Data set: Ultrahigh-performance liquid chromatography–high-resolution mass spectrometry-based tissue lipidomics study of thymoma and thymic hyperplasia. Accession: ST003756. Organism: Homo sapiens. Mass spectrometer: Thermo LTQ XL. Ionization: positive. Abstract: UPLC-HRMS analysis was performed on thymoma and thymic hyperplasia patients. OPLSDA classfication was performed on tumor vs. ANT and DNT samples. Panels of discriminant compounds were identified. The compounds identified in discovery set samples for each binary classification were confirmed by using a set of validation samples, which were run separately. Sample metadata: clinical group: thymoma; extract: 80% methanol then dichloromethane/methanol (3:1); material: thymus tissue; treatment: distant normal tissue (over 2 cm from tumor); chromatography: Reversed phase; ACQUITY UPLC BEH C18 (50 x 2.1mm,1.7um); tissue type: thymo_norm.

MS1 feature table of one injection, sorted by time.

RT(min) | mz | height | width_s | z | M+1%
14.16 | 1125.793 | 5.4e3 | 9 | 1 | 61
14.16 | 810.680 | 4.9e3 | 19 | 1 | 54
14.16 | 751.625 | 4.5e3 | 37 | - | -
14.16 | 710.591 | 4.0e3 | 30 | - | -
14.16 | 1001.817 | 3.6e3 | 11 | - | -
14.16 | 686.554 | 3.3e3 | 29 | - | -
14.18 | 437.344 | 1.8e4 | 112 | - | -
14.18 | 623.642 | 1.7e4 | 7 | 1 | 42
14.18 | 782.649 | 6.6e3 | 26 | - | -
14.18 | 951.724 | 5.0e3 | 13 | - | -
14.18 | 806.648 | 4.4e3 | 14 | - | -
14.18 | 798.681 | 4.3e3 | 8 | - | -
14.18 | 736.540 | 4.1e3 | 21 | - | -
14.18 | 368.424 | 3.7e3 | 30 | - | -
14.18 | 712.607 | 3.4e3 | 15 | - | -
14.20 | 516.424 | 2.1e4 | 44 | - | -
14.20 | 876.726 | 1.6e4 | 12 | 1 | 52
14.20 | 664.585 | 1.5e4 | 8 | 1 | 32
14.20 | 968.810 | 9.2e3 | 10 | 1 | 84
14.20 | 844.698 | 9.2e3 | 9 | - | -
14.20 | 196.770 | 8.6e3 | 6 | - | -
14.20 | 388.341 | 5.7e3 | 23 | - | -
14.20 | 796.663 | 5.1e3 | 43 | - | -
14.20 | 800.650 | 3.9e3 | 7 | - | -
14.20 | 996.765 | 3.6e3 | 25 | - | -
14.20 | 1049.802 | 3.2e3 | 15 | - | -
14.22 | 990.793 | 1.4e4 | 24 | - | -
14.22 | 994.751 | 6.4e3 | 15 | - | -
14.22 | 816.667 | 6.3e3 | 8 | - | -
14.22 | 692.616 | 6.0e3 | 9 | 1 | 38
14.22 | 941.781 | 5.2e3 | 12 | - | -
14.22 | 470.418 | 4.7e3 | 30 | - | -
14.22 | 852.685 | 4.6e3 | 16 | 1 | 62
14.22 | 966.802 | 4.1e3 | 12 | - | -
14.22 | 770.649 | 4.1e3 | 14 | - | -
14.23 | 848.695 | 1.3e4 | 19 | 1 | 64
14.23 | 545.458 | 6.3e3 | 60 | - | -
14.23 | 824.695 | 5.3e3 | 26 | - | -
14.23 | 630.616 | 4.5e3 | 8 | - | -
14.23 | 244.190 | 4.4e3 | 28 | - | -
